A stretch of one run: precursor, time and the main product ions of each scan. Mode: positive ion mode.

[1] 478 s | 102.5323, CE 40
m/z,I(rel)
56.965,1.00
88.023,0.32
79.018,0.23
97.028,0.04

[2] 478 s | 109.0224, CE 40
m/z,I(rel)
87.004,1.00
96.009,0.25
86.006,0.09
72.937,0.05
77.999,0.04

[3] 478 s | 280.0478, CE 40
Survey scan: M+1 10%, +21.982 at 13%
m/z,I(rel)
173.197,1.00
112.938,0.95
240.693,0.94
176.724,0.93
122.991,0.91
90.539,0.88
121.531,0.82
131.446,0.82
53.625,0.73

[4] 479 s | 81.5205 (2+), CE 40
m/z,I(rel)
56.965,1.00
76.515,0.63
67.510,0.30
85.521,0.07
103.635,0.05
50.399,0.05
76.153,0.05

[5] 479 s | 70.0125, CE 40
m/z,I(rel)
56.965,1.00

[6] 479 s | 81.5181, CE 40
m/z,I(rel)
56.965,1.00
71.029,0.08

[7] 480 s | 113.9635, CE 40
m/z,I(rel)
71.029,1.00
80.034,0.59
91.057,0.22
90.948,0.08
72.937,0.08
73.047,0.06

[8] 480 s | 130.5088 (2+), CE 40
m/z,I(rel)
87.004,1.00
96.009,0.25
97.010,0.24
113.963,0.17
76.515,0.11
98.512,0.11
88.004,0.10
85.521,0.09
88.023,0.08
87.506,0.06

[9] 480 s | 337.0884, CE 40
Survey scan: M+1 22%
m/z,I(rel)
337.090,1.00
278.338,0.33
328.373,0.25
72.041,0.23

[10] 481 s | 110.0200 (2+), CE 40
m/z,I(rel)
87.004,1.00
113.963,0.28
131.974,0.21
96.009,0.20
87.506,0.05
72.937,0.05
88.004,0.04

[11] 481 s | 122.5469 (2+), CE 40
m/z,I(rel)
88.023,1.00
56.965,0.88
79.018,0.83
76.515,0.44
67.510,0.41
58.505,0.09
70.013,0.08
97.029,0.07
85.521,0.05
99.531,0.05

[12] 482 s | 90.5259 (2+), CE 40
m/z,I(rel)
56.965,1.00
76.515,0.66
67.510,0.38
85.520,0.14
88.023,0.11
58.505,0.04

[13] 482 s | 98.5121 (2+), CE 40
m/z,I(rel)
87.004,1.00
56.965,0.84
113.964,0.63
131.974,0.43
76.515,0.35
67.510,0.24
88.023,0.20
85.521,0.17
72.937,0.11
96.009,0.11

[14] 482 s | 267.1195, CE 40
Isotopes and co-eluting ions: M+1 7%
m/z,I(rel)
267.120,1.00
152.286,0.27
87.722,0.27
85.157,0.25
55.094,0.24
50.484,0.24
140.917,0.23
53.368,0.23

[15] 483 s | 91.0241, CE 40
m/z,I(rel)
56.965,1.00
88.023,0.10
79.018,0.07

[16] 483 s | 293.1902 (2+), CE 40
m/z,I(rel)
102.091,1.00
193.138,0.57
202.108,0.49
81.070,0.46
84.081,0.38
145.049,0.38
123.117,0.36
248.082,0.16
62.060,0.13
431.998,0.10

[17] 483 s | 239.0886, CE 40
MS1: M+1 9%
m/z,I(rel)
239.089,1.00
163.205,0.59
126.084,0.48
107.920,0.47
232.840,0.41

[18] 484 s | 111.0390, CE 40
m/z,I(rel)
87.004,1.00
96.009,0.31
56.965,0.28
97.010,0.18
88.023,0.15
77.013,0.12
72.937,0.05
97.029,0.05
86.018,0.04

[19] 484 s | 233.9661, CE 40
m/z,I(rel)
137.156,1.00
110.963,0.98
99.093,0.93
67.962,0.89
169.081,0.88
85.070,0.87
74.087,0.86

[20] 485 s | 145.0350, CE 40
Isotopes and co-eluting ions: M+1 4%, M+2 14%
m/z,I(rel)
122.019,1.00
97.008,0.32
121.966,0.23
84.960,0.23
62.929,0.15
78.997,0.08
99.003,0.06
102.971,0.05
56.965,0.04

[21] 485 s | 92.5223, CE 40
m/z,I(rel)
60.958,1.00
69.506,0.46
78.512,0.24
60.409,0.11
74.825,0.08

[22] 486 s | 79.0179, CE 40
m/z,I(rel)
56.965,1.00
76.515,0.47
67.510,0.33
60.045,0.09
61.040,0.06
62.759,0.05
73.946,0.04
50.631,0.04

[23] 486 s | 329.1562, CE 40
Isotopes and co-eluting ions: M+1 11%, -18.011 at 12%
m/z,I(rel)
329.157,1.00
70.072,0.76
67.842,0.74
184.923,0.72
62.691,0.72
80.580,0.71
84.719,0.69
52.421,0.63

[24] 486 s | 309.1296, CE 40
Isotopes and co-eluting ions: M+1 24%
m/z,I(rel)
309.129,1.00
166.630,0.21
54.806,0.21
90.437,0.21
141.936,0.19
251.896,0.19
56.850,0.19

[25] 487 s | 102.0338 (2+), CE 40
m/z,I(rel)
56.965,1.00
76.515,0.54
67.510,0.47
88.023,0.35
79.018,0.26
85.521,0.09
58.505,0.08
60.045,0.08
97.029,0.06

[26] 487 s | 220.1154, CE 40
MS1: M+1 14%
m/z,I(rel)
146.093,1.00
75.030,0.08
147.098,0.08
220.116,0.06
145.085,0.04

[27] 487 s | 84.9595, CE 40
m/z,I(rel)
56.050,1.00
56.965,0.51
68.024,0.15

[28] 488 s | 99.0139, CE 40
m/z,I(rel)
56.965,1.00
87.004,0.38
88.023,0.31
96.009,0.09
72.937,0.08
79.018,0.08

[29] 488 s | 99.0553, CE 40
m/z,I(rel)
56.965,1.00
87.004,0.57
72.937,0.12
88.023,0.12
79.018,0.10
62.032,0.08

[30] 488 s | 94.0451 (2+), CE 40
m/z,I(rel)
71.029,1.00
80.034,0.56
59.521,0.20
68.527,0.16
71.530,0.14
80.535,0.09
82.537,0.07
72.028,0.06
118.035,0.04
100.024,0.04

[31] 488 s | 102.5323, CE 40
m/z,I(rel)
56.965,1.00
88.023,0.31
79.018,0.22
97.028,0.04
61.040,0.04

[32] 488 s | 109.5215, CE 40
m/z,I(rel)
87.004,1.00
96.009,0.26
72.937,0.06
86.006,0.05
77.999,0.05

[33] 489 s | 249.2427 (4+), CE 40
m/z,I(rel)
140.143,1.00
84.960,0.16
764.575,0.12
141.147,0.11
358.343,0.10
96.662,0.10
226.955,0.10
351.291,0.10
88.922,0.09
124.088,0.08

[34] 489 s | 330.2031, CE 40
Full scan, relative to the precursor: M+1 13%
m/z,I(rel)
124.087,1.00
295.861,0.77
152.847,0.59
82.915,0.56

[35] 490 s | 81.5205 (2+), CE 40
m/z,I(rel)
56.965,1.00
76.515,0.57
67.510,0.36
58.505,0.12
85.520,0.09
76.519,0.07
51.984,0.07
144.138,0.06
78.706,0.05
51.755,0.05

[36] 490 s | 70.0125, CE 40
m/z,I(rel)
56.965,1.00

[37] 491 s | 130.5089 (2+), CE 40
m/z,I(rel)
87.004,1.00
97.010,0.28
96.009,0.27
113.963,0.16
88.004,0.13
88.023,0.11
98.512,0.10
76.515,0.09
85.521,0.07
87.506,0.06

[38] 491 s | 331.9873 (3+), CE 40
m/z,I(rel)
140.143,1.00
502.112,0.34
456.818,0.26
319.589,0.26
298.223,0.26
427.913,0.25
86.817,0.24
85.647,0.23
157.335,0.22
224.226,0.22

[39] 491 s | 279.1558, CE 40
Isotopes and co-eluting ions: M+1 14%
m/z,I(rel)
279.156,1.00
101.907,0.20
72.985,0.18
98.137,0.18
52.903,0.17

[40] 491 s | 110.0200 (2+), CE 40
m/z,I(rel)
87.004,1.00
96.009,0.35
113.963,0.30
131.974,0.23
87.506,0.05
72.937,0.05
77.999,0.05
56.965,0.04
97.010,0.04

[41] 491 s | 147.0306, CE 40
m/z,I(rel)
124.015,1.00
123.964,0.94
64.927,0.59
97.008,0.35
142.025,0.27
122.019,0.12
84.044,0.11
84.960,0.10
56.965,0.06
122.903,0.05

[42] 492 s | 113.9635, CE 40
m/z,I(rel)
71.029,1.00
80.034,0.53
91.057,0.15
72.937,0.06
62.024,0.05
90.947,0.05
91.001,0.04

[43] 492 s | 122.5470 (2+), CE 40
m/z,I(rel)
88.023,1.00
56.965,0.87
79.018,0.80
76.515,0.43
67.510,0.41
58.505,0.10
97.028,0.08
70.013,0.07
85.521,0.05
88.525,0.05

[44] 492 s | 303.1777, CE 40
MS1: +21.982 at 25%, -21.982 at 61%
m/z,I(rel)
84.960,1.00
303.181,0.94
112.650,0.64
59.401,0.59
187.310,0.59
84.412,0.58
64.431,0.57
52.710,0.53

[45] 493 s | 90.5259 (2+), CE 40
m/z,I(rel)
56.965,1.00
76.515,0.56
67.510,0.46
88.023,0.07
85.521,0.06
79.018,0.05
58.505,0.04

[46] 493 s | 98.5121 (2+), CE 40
m/z,I(rel)
87.004,1.00
56.965,0.84
113.963,0.46
131.974,0.39
76.515,0.31
67.510,0.25
88.023,0.24
96.010,0.21
72.044,0.17
85.520,0.11

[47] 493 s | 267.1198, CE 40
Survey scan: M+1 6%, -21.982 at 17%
m/z,I(rel)
267.118,1.00
244.087,0.31
82.998,0.27
93.721,0.26
197.728,0.25
62.820,0.23

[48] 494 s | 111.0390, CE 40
m/z,I(rel)
87.004,1.00
56.965,0.33
96.010,0.33
97.009,0.19
72.937,0.14
88.023,0.14
88.004,0.13
77.999,0.09
86.018,0.05

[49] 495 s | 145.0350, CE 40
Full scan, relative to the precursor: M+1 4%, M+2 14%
m/z,I(rel)
122.019,1.00
97.008,0.29
121.966,0.21
84.960,0.20
62.929,0.14
78.997,0.07
99.003,0.05
56.965,0.05
102.970,0.04

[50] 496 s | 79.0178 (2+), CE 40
m/z,I(rel)
56.965,1.00
76.515,0.56
67.510,0.43
60.045,0.10
92.082,0.07
145.880,0.05
82.316,0.05
77.402,0.05
113.581,0.05
96.185,0.05

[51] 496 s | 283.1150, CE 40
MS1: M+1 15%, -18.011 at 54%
m/z,I(rel)
216.703,1.00
220.951,0.87
236.385,0.82
191.227,0.82
190.733,0.77
52.968,0.70

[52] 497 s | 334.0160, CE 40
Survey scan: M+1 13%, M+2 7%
m/z,I(rel)
196.028,1.00
198.043,0.84
224.022,0.72
287.985,0.58
56.965,0.58
178.017,0.57
180.034,0.42
305.997,0.34
242.034,0.34
208.029,0.18

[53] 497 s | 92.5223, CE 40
m/z,I(rel)
60.958,1.00
78.512,0.58
69.506,0.41
58.961,0.14
72.242,0.11
68.814,0.10
53.715,0.10

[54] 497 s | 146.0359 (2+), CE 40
m/z,I(rel)
122.019,1.00
97.008,0.29
121.966,0.26
123.964,0.21
124.015,0.16
62.929,0.13
64.927,0.10
84.960,0.06

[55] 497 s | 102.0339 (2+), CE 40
m/z,I(rel)
56.965,1.00
76.515,0.49
67.510,0.47
88.023,0.37
79.018,0.27
60.045,0.09
85.521,0.08
58.505,0.07

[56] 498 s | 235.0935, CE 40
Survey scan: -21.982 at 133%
m/z,I(rel)
84.959,1.00
91.054,0.98
209.793,0.94
79.067,0.85
72.071,0.82

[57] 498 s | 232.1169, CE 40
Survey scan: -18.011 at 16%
m/z,I(rel)
86.097,1.00
172.792,0.71
72.618,0.65
163.823,0.57
59.350,0.51

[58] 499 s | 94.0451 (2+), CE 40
m/z,I(rel)
71.029,1.00
80.034,0.55
59.521,0.19
68.527,0.16
71.530,0.13
80.535,0.07
72.028,0.06
82.537,0.06
100.024,0.05
81.033,0.05

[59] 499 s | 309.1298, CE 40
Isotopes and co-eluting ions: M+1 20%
m/z,I(rel)
309.131,1.00
286.797,0.41
103.951,0.37
52.046,0.37

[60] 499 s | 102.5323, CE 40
m/z,I(rel)
56.965,1.00
88.023,0.36
79.018,0.21
61.040,0.05

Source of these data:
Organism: Canis lupus familiaris
Instrument: Thermo Q Exactive Orbitrap
Material: serum
Sample: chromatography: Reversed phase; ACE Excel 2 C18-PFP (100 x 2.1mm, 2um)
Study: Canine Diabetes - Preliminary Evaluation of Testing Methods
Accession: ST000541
